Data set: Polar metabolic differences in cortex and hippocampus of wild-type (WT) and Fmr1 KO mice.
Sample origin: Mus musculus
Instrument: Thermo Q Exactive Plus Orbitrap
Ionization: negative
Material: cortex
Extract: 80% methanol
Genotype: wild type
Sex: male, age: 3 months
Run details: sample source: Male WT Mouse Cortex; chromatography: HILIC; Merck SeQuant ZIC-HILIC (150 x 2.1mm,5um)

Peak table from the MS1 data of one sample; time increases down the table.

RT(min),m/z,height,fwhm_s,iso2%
9.72,133.007,1.4e5,14,-
9.72,96.959,1.4e5,9,-
9.72,96.937,1.2e5,10,-
9.72,157.086,1.2e5,239,-
9.72,555.866,7.1e4,13,-
9.72,246.073,4.0e4,19,-
9.72,294.928,3.5e4,16,-
9.73,420.022,2.4e5,14,-
9.73,390.901,2.1e5,16,-
9.75,178.939,2.9e5,16,-
9.75,96.999,1.1e5,20,-
9.75,323.048,1.1e5,19,-
9.75,416.843,1.1e5,13,-
9.75,97.973,9.5e4,17,-
9.75,488.878,9.0e4,10,-
9.75,72.992,8.5e4,7,-
9.75,308.058,5.8e4,23,-
9.75,350.935,5.4e4,14,-
9.75,91.039,5.0e4,17,-
9.75,186.114,4.2e4,13,-
9.75,452.802,3.5e4,14,-
9.75,192.022,3.2e4,7,-
9.75,448.912,7.8e4,11,-
9.75,380.945,4.0e4,14,-
9.77,96.971,2.9e5,16,-
9.77,80.962,2.8e5,20,-
9.77,198.917,1.8e5,23,-
9.77,231.135,1.4e5,17,-
9.77,298.859,9.1e4,12,-
9.77,513.823,8.4e4,12,-
9.77,364.065,7.6e4,13,-
9.77,514.825,6.8e4,12,-
9.77,97.149,4.4e4,23,-
9.77,381.083,3.7e4,15,-
9.77,629.897,3.2e4,12,-
9.79,133.008,2.2e5,12,-
9.79,266.088,1.2e5,18,-
9.79,412.870,9.6e4,20,35
9.79,152.926,7.1e4,30,-
9.79,177.939,6.6e4,12,-
9.79,172.957,4.0e4,6,-
9.79,428.857,3.9e4,4,-
9.79,199.097,3.6e4,6,-
9.79,136.962,3.4e4,6,-
9.79,232.893,3.4e4,7,-
9.79,510.861,3.0e4,14,-
9.80,610.800,1.5e5,14,-
9.80,398.886,7.4e4,14,-
9.80,634.746,5.4e4,10,-
9.80,478.922,4.8e4,16,-
9.82,388.891,1.0e5,13,-
9.82,554.779,7.5e4,10,-
9.82,216.916,5.1e4,14,-
9.82,93.016,3.6e4,10,-
9.82,206.163,3.4e4,9,-
9.82,144.110,3.1e4,6,-
9.82,363.125,3.1e4,13,-
9.82,261.038,5.6e4,23,-
9.84,78.955,1.7e5,10,-
9.84,436.828,1.4e5,17,-
9.84,135.944,1.1e5,30,-
9.84,231.098,1.0e5,17,-
9.84,78.981,7.0e4,12,-
9.84,534.805,6.5e4,14,-
9.84,224.033,4.3e4,16,-
9.84,334.063,4.1e4,22,-
9.84,155.107,3.8e4,7,-
9.84,397.890,3.6e4,10,-
9.84,182.996,3.0e4,6,-
9.85,412.883,1.4e5,19,-
9.87,435.119,1.3e5,21,-
9.87,652.757,6.6e4,12,-
9.87,232.902,6.3e4,16,-
9.87,164.071,5.7e4,56,-
9.87,103.039,3.9e4,7,-
9.87,189.131,3.7e4,101,-
9.87,295.228,3.0e4,23,-
9.89,109.040,1.7e5,6,-
9.89,129.038,4.1e4,13,-
9.89,108.019,3.8e4,6,-
9.89,100.039,3.7e4,6,-
9.89,116.034,3.7e4,9,-
9.89,123.055,3.6e4,7,-
9.89,201.113,3.6e4,9,-
9.89,275.029,3.2e4,10,-
9.89,230.991,3.1e4,6,-
9.91,72.992,1.7e5,16,-
9.91,351.038,5.4e4,14,-
9.91,330.880,5.2e4,19,-
9.91,387.118,4.2e4,20,-
9.91,126.055,3.7e4,10,-
9.92,462.103,3.1e4,14,-
9.92,641.007,3.0e4,16,-
9.94,274.025,1.9e5,12,-
9.94,349.022,1.7e5,14,-
9.94,423.162,1.0e5,14,-
9.94,179.046,5.5e4,7,-
9.94,189.003,5.4e4,19,-
9.94,153.091,4.8e4,56,-
9.94,220.178,4.4e4,4,-
